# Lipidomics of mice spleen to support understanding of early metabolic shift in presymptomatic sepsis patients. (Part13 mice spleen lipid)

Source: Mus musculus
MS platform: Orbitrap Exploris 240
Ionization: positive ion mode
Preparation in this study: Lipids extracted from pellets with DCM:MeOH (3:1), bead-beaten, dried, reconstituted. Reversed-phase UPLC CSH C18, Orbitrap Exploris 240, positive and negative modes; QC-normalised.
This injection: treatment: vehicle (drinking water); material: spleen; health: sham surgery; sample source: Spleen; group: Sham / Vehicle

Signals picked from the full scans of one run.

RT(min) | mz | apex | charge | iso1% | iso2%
15.41 | 811.622 | 3.6e5 | 1 | 45 | -
15.41 | 1447.960 | 1.8e5 | 1 | 87 | 47
15.42 | 1128.316 | 1.6e6 | 1 | 110 | 104
15.42 | 878.256 | 1.3e6 | 2 | 163 | -
15.42 | 790.692 | 1.1e6 | 1 | 57 | 26
15.42 | 1366.404 | 8.6e5 | 1 | 135 | -
15.42 | 795.648 | 4.9e5 | 1 | 60 | 18
15.42 | 846.755 | 3.0e5 | 1 | 59 | 22
15.42 | 832.740 | 2.9e5 | 1 | 52 | 21
15.42 | 1185.380 | 2.9e5 | 1 | 102 | 67
15.42 | 1184.378 | 2.3e5 | - | - | -
15.44 | 798.676 | 2.5e5 | 1 | 65 | -
15.45 | 1473.975 | 7.8e5 | 1 | 92 | 48
15.45 | 1451.995 | 4.0e5 | 1 | 92 | 44
15.46 | 756.702 | 6.2e5 | 1 | 65 | 16
15.46 | 1113.377 | 4.2e5 | 1 | 100 | 64
15.46 | 1112.376 | 3.6e5 | - | - | -
15.47 | 816.708 | 1.2e6 | 1 | 52 | 28
15.47 | 821.663 | 5.5e5 | 1 | 61 | 20
15.47 | 837.638 | 3.9e5 | 1 | 54 | -
15.47 | 858.756 | 3.4e5 | 1 | 59 | 18
15.47 | 946.842 | 2.1e5 | 1 | 65 | -
15.47 | 972.859 | 1.9e5 | 1 | 68 | -
15.48 | 1495.037 | 9.2e5 | 1 | 82 | 36
15.48 | 872.771 | 4.3e5 | 1 | 58 | 21
15.48 | 844.736 | 3.0e5 | 1 | 49 | -
15.48 | 623.002 | 2.8e5 | 2 | 92 | -
15.50 | 1064.792 | 3.3e5 | 2 | 118 | -
15.53 | 1230.421 | 8.9e5 | 1 | 115 | -
15.54 | 842.723 | 1.0e6 | 1 | 58 | -
15.54 | 847.679 | 5.3e5 | 1 | 61 | 18
15.54 | 898.787 | 4.1e5 | 1 | 72 | 26
15.54 | 863.653 | 3.9e5 | 1 | 62 | 23
15.54 | 884.771 | 2.4e5 | 1 | 62 | -
15.57 | 873.695 | 6.9e5 | 1 | 64 | -
15.57 | 889.669 | 4.9e5 | 1 | 61 | 24
15.57 | 961.818 | 4.2e5 | 1 | 74 | 27
15.57 | 924.802 | 3.4e5 | 1 | 71 | -
15.58 | 915.265 | 2.3e6 | 2 | 172 | -
15.58 | 868.739 | 1.3e6 | 1 | 64 | -
15.58 | 481.413 | 3.0e5 | 2 | 72 | -
15.58 | 910.788 | 2.3e5 | 1 | 68 | -
15.60 | 1440.422 | 4.7e5 | 1 | 142 | -
15.60 | 804.708 | 2.4e5 | 1 | 55 | -
15.63 | 894.755 | 1.8e6 | 1 | 67 | 25
15.63 | 899.710 | 8.8e5 | 1 | 63 | 23
15.63 | 915.684 | 7.0e5 | 1 | 61 | 28
15.63 | 950.817 | 6.7e5 | 1 | 66 | 27
15.63 | 922.783 | 3.3e5 | - | - | -
15.63 | 937.806 | 2.8e5 | - | - | -
15.65 | 1202.334 | 1.1e6 | 1 | 118 | -
15.65 | 830.723 | 6.1e5 | 1 | 61 | -
15.65 | 835.678 | 3.3e5 | 1 | 54 | -
15.65 | 1258.398 | 2.4e5 | 1 | 103 | -
15.65 | 851.654 | 2.1e5 | 1 | 59 | -
15.66 | 1471.037 | 1.4e6 | 1 | 90 | 41
15.66 | 856.739 | 4.8e5 | 1 | 55 | -
15.66 | 1475.990 | 3.2e5 | 1 | 88 | 49
15.66 | 886.785 | 3.1e5 | 1 | 61 | -
15.66 | 1445.022 | 3.1e5 | 1 | 98 | 44
15.66 | 912.799 | 2.3e5 | 1 | 56 | -
15.66 | 944.770 | 2.2e5 | 1 | 85 | 53
15.67 | 861.693 | 2.2e5 | 1 | 63 | -
15.67 | 1454.011 | 1.8e5 | - | - | -
15.68 | 908.749 | 1.2e6 | 1 | 65 | 21
15.68 | 1186.393 | 2.1e5 | 1 | 111 | 107
15.69 | 885.673 | 2.3e6 | 1 | 63 | 18
15.69 | 922.766 | 1.4e6 | 1 | 73 | -
15.69 | 901.647 | 1.1e6 | 1 | 64 | 25
15.69 | 1497.053 | 3.9e5 | 1 | 89 | 43
15.69 | 863.693 | 3.5e5 | 1 | 64 | -
15.70 | 796.739 | 3.2e5 | 1 | 52 | -
15.72 | 766.692 | 1.8e6 | 1 | 54 | 19
15.72 | 771.647 | 9.0e5 | 1 | 39 | -
15.72 | 822.754 | 8.3e5 | 1 | 46 | -
15.72 | 740.676 | 6.2e5 | 1 | 53 | 16
15.72 | 787.621 | 5.0e5 | 1 | 59 | 17
15.72 | 745.629 | 2.8e5 | 1 | 55 | -
15.73 | 1304.439 | 6.8e5 | 1 | 123 | -
15.73 | 808.739 | 3.4e5 | 1 | 61 | -
15.75 | 813.637 | 9.7e5 | 1 | 53 | 20
15.76 | 797.663 | 1.8e6 | 1 | 55 | 17
15.76 | 848.770 | 1.6e6 | 1 | 58 | 19
15.76 | 834.755 | 7.4e5 | 1 | 66 | -
15.77 | 839.654 | 1.7e6 | 1 | 57 | 21
15.77 | 860.771 | 1.3e6 | 1 | 64 | 19
15.77 | 1138.810 | 2.6e5 | 2 | 119 | -
15.78 | 847.754 | 6.8e5 | - | - | -
15.80 | 637.017 | 2.9e5 | 2 | 85 | -
15.82 | 886.786 | 1.8e6 | 1 | 63 | -
15.83 | 1144.366 | 1.8e5 | 1 | 55 | -
15.85 | 1276.353 | 8.2e5 | - | - | -
15.86 | 1277.354 | 1.1e6 | 1 | 104 | 87
15.86 | 1332.416 | 2.2e5 | 1 | 119 | -
15.87 | 868.738 | 3.1e5 | 1 | 44 | -
15.88 | 894.755 | 7.0e5 | - | - | -
15.88 | 780.707 | 2.0e5 | 1 | 68 | -
15.88 | 1473.052 | 1.9e5 | 1 | 110 | 55
15.89 | 754.692 | 2.5e5 | 1 | 61 | -
15.89 | 899.712 | 2.3e5 | 1 | 64 | -
15.89 | 1175.819 | 2.0e5 | 2 | 147 | -
15.89 | 911.783 | 1.8e5 | - | - | -
15.91 | 937.800 | 2.4e5 | - | - | -
15.92 | 742.675 | 2.4e6 | 1 | 49 | 15
15.92 | 728.659 | 2.0e6 | 1 | 49 | 16
15.92 | 683.601 | 1.2e6 | 1 | 50 | 15
15.92 | 1378.459 | 4.8e5 | 1 | 124 | -
15.92 | 962.817 | 2.3e5 | - | - | -
15.92 | 770.709 | 2.2e5 | 1 | 42 | -
15.92 | 726.643 | 1.9e5 | - | - | -
15.93 | 721.552 | 1.3e6 | 1 | 44 | 17
15.93 | 920.770 | 1.2e6 | 1 | 62 | -
15.93 | 806.723 | 5.3e5 | 1 | 57 | 21
15.93 | 989.847 | 4.6e5 | 1 | 61 | -
15.93 | 976.833 | 4.5e5 | 1 | 56 | -
15.93 | 925.727 | 4.4e5 | - | - | -
15.93 | 941.700 | 4.3e5 | 1 | 60 | -
15.93 | 741.652 | 2.2e5 | - | - | -
15.93 | 967.714 | 2.0e5 | 1 | 71 | 67
15.94 | 946.786 | 5.9e5 | 1 | 79 | -
15.94 | 495.428 | 2.9e5 | 2 | 79 | -
15.94 | 811.679 | 2.5e5 | 1 | 50 | -
15.94 | 951.742 | 2.5e5 | 1 | 74 | -
15.94 | 1002.849 | 2.0e5 | 1 | 61 | -
15.95 | 832.739 | 1.0e6 | 1 | 52 | 19
15.95 | 837.694 | 4.8e5 | 1 | 59 | 20
15.95 | 888.801 | 4.4e5 | 1 | 73 | 20
15.95 | 853.668 | 2.6e5 | 1 | 76 | -
15.97 | 863.270 | 2.9e5 | 2 | 95 | -
15.98 | 915.820 | 2.1e5 | 1 | 30 | -
15.99 | 858.755 | 9.3e5 | 1 | 61 | -
15.99 | 824.767 | 7.8e5 | 1 | 60 | 18
15.99 | 863.711 | 4.2e5 | 1 | 64 | 19
15.99 | 879.685 | 2.9e5 | 1 | 57 | -
16.01 | 889.726 | 3.0e5 | 1 | 47 | -
16.02 | 884.770 | 5.6e5 | 1 | 59 | -
16.04 | 1350.372 | 6.1e5 | - | - | -
16.05 | 1351.373 | 8.8e5 | 1 | 101 | 75
16.05 | 1407.435 | 2.6e5 | 1 | 114 | 99
16.05 | 810.755 | 1.9e5 | - | - | -
16.05 | 949.805 | 1.9e5 | - | - | -
16.06 | 836.770 | 1.6e6 | 1 | 53 | -
16.06 | 815.652 | 1.3e6 | 1 | 51 | 21
16.06 | 768.708 | 1.0e6 | 1 | 48 | -
16.06 | 952.833 | 9.1e5 | 1 | 68 | -
16.06 | 927.741 | 8.1e5 | 1 | 58 | 24
16.06 | 978.848 | 5.9e5 | 1 | 75 | 37
16.06 | 943.715 | 5.4e5 | 1 | 65 | -
16.06 | 938.817 | 4.3e5 | 1 | 73 | -
16.06 | 950.813 | 4.1e5 | 1 | 58 | -
16.06 | 789.636 | 1.9e5 | - | - | -
16.07 | 922.786 | 1.9e6 | 1 | 66 | -
16.07 | 861.769 | 3.2e5 | - | - | -
16.07 | 964.833 | 3.1e5 | 1 | 70 | 44
16.09 | 1453.479 | 4.5e5 | 1 | 106 | 87
16.09 | 1452.476 | 2.8e5 | - | - | -
16.09 | 910.670 | 2.6e5 | 1 | 70 | -
16.09 | 513.322 | 1.9e5 | - | - | -
16.11 | 936.687 | 3.3e5 | 1 | 71 | -
16.11 | 331.248 | 2.0e5 | - | - | -
16.11 | 936.568 | 1.8e5 | - | - | -
16.12 | 887.783 | 5.0e5 | - | - | -
16.12 | 901.278 | 4.3e5 | - | - | -
16.12 | 484.384 | 3.4e5 | - | - | -
16.12 | 909.667 | 2.6e5 | - | - | -
16.12 | 760.464 | 2.5e5 | - | - | -
16.12 | 832.610 | 2.3e5 | - | - | -
16.12 | 408.369 | 2.0e5 | - | - | -
16.12 | 758.223 | 2.0e5 | - | - | -
16.13 | 1063.302 | 2.0e6 | 2 | 199 | -
16.13 | 900.279 | 3.9e5 | - | - | -
16.13 | 764.574 | 2.3e5 | - | - | -
16.13 | 610.185 | 2.3e5 | - | - | -
16.13 | 660.488 | 2.2e5 | - | - | -
16.13 | 759.228 | 2.0e5 | - | - | -
16.14 | 945.714 | 5.1e5 | 1 | 62 | -
16.14 | 723.533 | 3.7e5 | - | - | -
16.14 | 935.682 | 2.9e5 | - | - | -
16.14 | 600.468 | 2.5e5 | - | - | -
16.14 | 1250.838 | 2.4e5 | - | - | -
16.14 | 740.220 | 2.2e5 | - | - | -
16.14 | 596.223 | 2.2e5 | - | - | -
16.14 | 720.874 | 2.0e5 | - | - | -
16.14 | 731.535 | 2.0e5 | - | - | -
16.15 | 709.516 | 2.2e5 | - | - | -
16.15 | 658.510 | 2.1e5 | - | - | -
16.16 | 203.086 | 7.5e5 | - | - | -
16.16 | 913.797 | 6.5e5 | - | - | -
16.16 | 886.785 | 5.0e5 | - | - | -
16.16 | 912.798 | 3.7e5 | - | - | -
16.16 | 548.504 | 2.0e5 | - | - | -
16.17 | 982.879 | 5.9e5 | 1 | 59 | -
16.17 | 782.723 | 5.3e5 | 1 | 60 | -
16.17 | 962.704 | 5.0e5 | 1 | 55 | 57
16.17 | 971.731 | 3.1e5 | - | - | -
16.17 | 772.566 | 2.7e5 | - | - | -
16.17 | 239.149 | 2.7e5 | - | - | -
16.17 | 584.473 | 1.9e5 | - | - | -
16.18 | 924.801 | 1.9e6 | 1 | 69 | -
16.18 | 939.814 | 6.2e5 | - | - | -
16.18 | 969.866 | 3.7e5 | - | - | -
16.18 | 739.550 | 1.9e5 | - | - | -
16.20 | 922.786 | 1.3e6 | 1 | 63 | -
16.20 | 896.770 | 1.0e6 | 1 | 58 | -
16.20 | 948.801 | 6.3e5 | 1 | 91 | -
16.20 | 459.362 | 1.9e5 | - | - | -
16.20 | 753.062 | 1.8e5 | - | - | -
16.21 | 952.833 | 5.7e5 | - | - | -
16.21 | 927.742 | 5.3e5 | 1 | 61 | -
16.21 | 978.848 | 4.7e5 | 1 | 87 | -
16.21 | 901.728 | 2.9e5 | 1 | 64 | -
16.21 | 964.833 | 2.5e5 | 1 | 71 | -
16.21 | 1004.862 | 2.3e5 | - | - | -
16.21 | 953.761 | 2.3e5 | - | - | -
16.21 | 917.701 | 2.2e5 | - | - | -
16.22 | 980.863 | 7.4e5 | 1 | 59 | -
16.22 | 929.756 | 7.3e5 | 1 | 55 | -
16.22 | 808.739 | 5.5e5 | 1 | 64 | -
16.22 | 1424.390 | 5.3e5 | 1 | 132 | -
16.22 | 838.783 | 3.8e5 | 1 | 48 | -
16.22 | 943.716 | 3.6e5 | 1 | 64 | -
16.22 | 1482.454 | 2.5e5 | 1 | 76 | -
16.22 | 787.678 | 2.4e5 | 1 | 69 | -
16.23 | 945.730 | 4.9e5 | 1 | 65 | -
16.23 | 966.848 | 3.4e5 | 1 | 58 | -
16.23 | 813.695 | 2.8e5 | 1 | 60 | -
16.24 | 1100.312 | 1.3e6 | 2 | 212 | -
16.24 | 216.923 | 1.8e5 | - | - | -
16.25 | 839.710 | 6.7e5 | 1 | 61 | 15
16.25 | 936.789 | 5.5e5 | 2 | 126 | -
16.25 | 721.580 | 3.9e5 | - | - | -
16.25 | 855.684 | 3.5e5 | 1 | 57 | 24
16.25 | 936.289 | 2.5e5 | - | - | -
16.27 | 865.726 | 1.2e6 | 1 | 55 | 18
16.27 | 881.700 | 6.7e5 | 1 | 65 | 24
16.27 | 918.841 | 2.2e5 | - | - | -
16.27 | 685.436 | 1.9e5 | - | - | -
16.29 | 886.786 | 1.5e6 | 1 | 62 | -
16.29 | 891.742 | 6.6e5 | 1 | 73 | 26
16.29 | 907.716 | 5.0e5 | 1 | 50 | 22
16.30 | 951.820 | 2.1e5 | - | - | -
16.32 | 912.800 | 3.4e5 | 1 | 85 | -
16.32 | 931.761 | 2.7e5 | 1 | 50 | -
16.34 | 940.831 | 4.6e5 | - | - | -
16.35 | 869.146 | 1.8e5 | - | - | -
16.36 | 884.855 | 1.3e6 | - | - | -
16.36 | 833.748 | 8.9e5 | - | - | -
16.36 | 870.835 | 8.4e5 | - | - | -
16.36 | 1137.320 | 8.1e5 | - | - | -
16.36 | 899.875 | 5.8e5 | 1 | 54 | -
16.36 | 913.893 | 5.0e5 | - | - | -
16.36 | 801.693 | 3.9e5 | - | - | -
16.36 | 716.437 | 2.7e5 | - | - | -
16.37 | 796.738 | 2.0e6 | 1 | 51 | -
16.37 | 843.684 | 2.0e6 | 1 | 44 | 23
16.37 | 856.818 | 1.0e6 | - | - | -
16.37 | 855.814 | 1.0e6 | - | - | -
16.39 | 973.297 | 5.1e5 | 2 | 133 | -
16.41 | 700.597 | 5.3e5 | - | - | -
16.41 | 570.457 | 4.0e5 | - | - | -
16.41 | 440.358 | 2.6e5 | - | - | -
16.42 | 203.086 | 1.3e6 | - | - | -
16.42 | 838.785 | 3.5e5 | - | - | -
16.42 | 242.121 | 3.3e5 | - | - | -
16.42 | 533.280 | 2.7e5 | - | - | -
16.43 | 915.816 | 9.1e5 | - | - | -
16.43 | 970.877 | 7.1e5 | 1 | 79 | -
16.43 | 937.700 | 7.0e5 | 1 | 52 | 48
16.43 | 889.800 | 6.7e5 | - | - | -
16.43 | 888.801 | 6.5e5 | - | - | -
16.43 | 218.699 | 4.3e5 | - | - | -
16.43 | 601.519 | 4.1e5 | - | - | -
16.43 | 738.040 | 3.6e5 | - | - | -
16.43 | 804.489 | 3.6e5 | - | - | -
16.44 | 984.893 | 8.4e5 | 1 | 46 | -
16.44 | 947.730 | 7.3e5 | 1 | 71 | -
16.44 | 941.827 | 6.8e5 | - | - | -
16.44 | 973.743 | 5.6e5 | - | - | -
16.44 | 964.716 | 4.4e5 | - | - | -
16.44 | 914.818 | 3.7e5 | - | - | -
16.45 | 968.865 | 7.9e5 | - | - | -
16.45 | 954.846 | 5.7e5 | - | - | -
16.46 | 982.880 | 1.2e6 | 1 | 62 | -
16.46 | 810.754 | 6.3e5 | - | - | -
16.47 | 931.774 | 8.5e5 | 1 | 74 | 23
16.47 | 1174.331 | 8.3e5 | 2 | 172 | -
16.47 | 463.131 | 1.9e5 | - | - | -
16.51 | 1010.808 | 4.1e5 | 2 | 151 | -
16.51 | 1010.307 | 2.0e5 | - | - | -
16.52 | 867.821 | 2.3e5 | - | - | -
16.53 | 836.770 | 7.9e5 | 1 | 57 | -
16.53 | 883.715 | 4.5e5 | 1 | 61 | 27
16.53 | 841.726 | 4.3e5 | 1 | 56 | 21
16.53 | 811.758 | 3.9e5 | 1 | 28 | -
16.53 | 857.700 | 2.2e5 | 1 | 63 | -
16.54 | 862.786 | 1.8e6 | 1 | 59 | -
16.54 | 867.742 | 9.0e5 | 1 | 60 | 18
16.54 | 815.710 | 3.1e5 | 1 | 56 | -
16.54 | 920.856 | 2.3e5 | - | - | -
16.55 | 952.832 | 2.0e5 | 1 | 58 | -
16.56 | 888.802 | 1.8e6 | 1 | 60 | -
16.56 | 1211.840 | 1.0e6 | 2 | 151 | -
16.56 | 893.757 | 9.5e5 | 1 | 70 | 19
16.56 | 945.868 | 6.2e5 | 1 | 41 | 9
16.56 | 909.731 | 4.7e5 | 1 | 71 | 25
16.56 | 1211.340 | 4.4e5 | - | - | -
16.56 | 216.923 | 1.9e5 | - | - | -
16.57 | 914.817 | 6.6e5 | 1 | 67 | -
16.57 | 919.773 | 3.3e5 | 1 | 61 | -
16.57 | 935.746 | 1.9e5 | 1 | 78 | 36
16.60 | 705.582 | 2.3e5 | - | - | -
16.65 | 556.442 | 2.2e5 | - | - | -
16.66 | 1248.349 | 3.5e5 | 2 | 231 | -
16.66 | 468.390 | 3.1e5 | - | - | -
16.66 | 438.379 | 3.1e5 | - | - | -
16.66 | 777.234 | 2.5e5 | - | - | -
16.66 | 452.395 | 2.2e5 | - | - | -
16.66 | 406.120 | 1.8e5 | - | - | -
16.67 | 871.715 | 2.0e6 | 1 | 66 | 27
16.67 | 740.220 | 3.1e5 | - | - | -
16.67 | 694.521 | 3.0e5 | - | - | -
16.67 | 939.714 | 2.8e5 | - | - | -
16.67 | 445.120 | 2.7e5 | - | - | -
16.67 | 839.622 | 2.7e5 | - | - | -
16.67 | 776.232 | 2.5e5 | - | - | -
16.67 | 614.484 | 2.3e5 | - | - | -
16.67 | 716.436 | 2.2e5 | - | - | -
16.67 | 424.363 | 2.2e5 | - | - | -
16.67 | 752.562 | 2.1e5 | - | - | -
16.67 | 584.473 | 1.9e5 | - | - | -
16.67 | 274.274 | 1.8e5 | - | - | -
16.69 | 966.733 | 4.6e5 | 1 | 41 | -
16.69 | 975.759 | 3.2e5 | - | - | -
16.69 | 810.602 | 2.8e5 | - | - | -
16.69 | 701.193 | 2.8e5 | - | - | -
16.69 | 758.221 | 2.7e5 | - | - | -
16.69 | 848.516 | 2.5e5 | - | - | -
16.69 | 709.517 | 2.4e5 | - | - | -
16.69 | 759.229 | 2.3e5 | 3 | 154 | -
16.69 | 965.725 | 2.3e5 | - | - | -
16.69 | 528.411 | 2.1e5 | - | - | -
16.70 | 880.828 | 2.1e6 | 1 | 30 | 17
16.70 | 956.863 | 7.3e5 | 1 | 48 | -
16.70 | 203.086 | 6.9e5 | - | - | -
16.70 | 917.827 | 5.9e5 | - | - | -
16.70 | 829.725 | 5.4e5 | 1 | 66 | -
16.70 | 972.896 | 5.3e5 | 1 | 71 | -
16.70 | 891.815 | 3.8e5 | - | - | -
16.70 | 992.746 | 3.3e5 | - | - | -
16.70 | 670.242 | 2.6e5 | - | - | -
16.70 | 473.377 | 2.4e5 | - | - | -
16.70 | 936.567 | 2.3e5 | - | - | -
16.70 | 540.447 | 2.2e5 | - | - | -
16.70 | 790.586 | 1.9e5 | - | - | -
16.70 | 954.846 | 1.9e5 | - | - | -
16.70 | 660.489 | 1.8e5 | - | - | -
16.71 | 984.895 | 1.5e6 | 1 | 87 | -
16.71 | 970.880 | 1.1e6 | 1 | 51 | -
16.71 | 866.819 | 5.1e5 | 1 | 71 | -
16.71 | 943.844 | 2.8e5 | - | - | -
16.71 | 572.437 | 2.2e5 | - | - | -
16.72 | 933.791 | 8.4e5 | 1 | 89 | 38
16.72 | 1084.826 | 2.8e5 | 2 | 130 | -
16.72 | 1087.329 | 2.5e5 | - | - | -
16.73 | 949.756 | 4.8e5 | 1 | 77 | 42
16.75 | 1285.359 | 2.4e5 | 2 | 211 | -
16.77 | 705.583 | 2.0e5 | - | - | -
16.77 | 843.742 | 1.9e5 | - | - | -
16.82 | 895.773 | 3.8e5 | 1 | 63 | 20
16.82 | 921.788 | 2.4e5 | 1 | 76 | -
16.82 | 1121.836 | 1.8e5 | 2 | 143 | -
16.83 | 890.817 | 8.5e5 | 1 | 68 | -
16.83 | 947.883 | 5.0e5 | 1 | 30 | -
16.83 | 972.896 | 4.0e5 | 1 | 65 | -
16.83 | 864.800 | 3.5e5 | 1 | 69 | -
16.83 | 1322.869 | 3.1e5 | 2 | 192 | -
16.83 | 895.852 | 2.8e5 | 1 | 31 | -
16.84 | 916.832 | 6.1e5 | 1 | 65 | -
16.84 | 838.786 | 4.9e5 | 1 | 60 | 19
16.85 | 1354.252 | 6.8e5 | 1 | 99 | 54
16.85 | 774.691 | 2.4e5 | - | - | -
16.86 | 1332.316 | 9.6e5 | - | - | -
16.86 | 680.633 | 9.4e5 | 1 | 50 | 14
16.86 | 1026.996 | 6.0e5 | 1 | 71 | 26
16.86 | 1316.296 | 4.7e5 | 1 | 93 | 40
16.86 | 757.692 | 2.6e5 | - | - | -
16.87 | 1337.260 | 3.9e5 | - | - | -
16.87 | 696.608 | 2.9e5 | 1 | 60 | -
16.87 | 548.504 | 2.7e5 | 1 | 37 | -
16.92 | 1359.877 | 2.6e5 | 2 | 180 | -
16.94 | 930.848 | 1.6e6 | 1 | 74 | -
16.94 | 986.911 | 9.5e5 | 1 | 65 | 29
16.94 | 935.804 | 6.5e5 | 1 | 57 | 25
16.94 | 951.778 | 3.6e5 | 1 | 62 | 23
16.94 | 972.896 | 3.4e5 | - | - | -
16.95 | 934.879 | 1.8e6 | 1 | 64 | 22
16.95 | 925.762 | 1.3e6 | 1 | 64 | 27
16.95 | 946.880 | 1.3e6 | 1 | 64 | 26
16.95 | 883.772 | 1.2e6 | 1 | 66 | 22
16.95 | 899.746 | 5.5e5 | 1 | 65 | 29
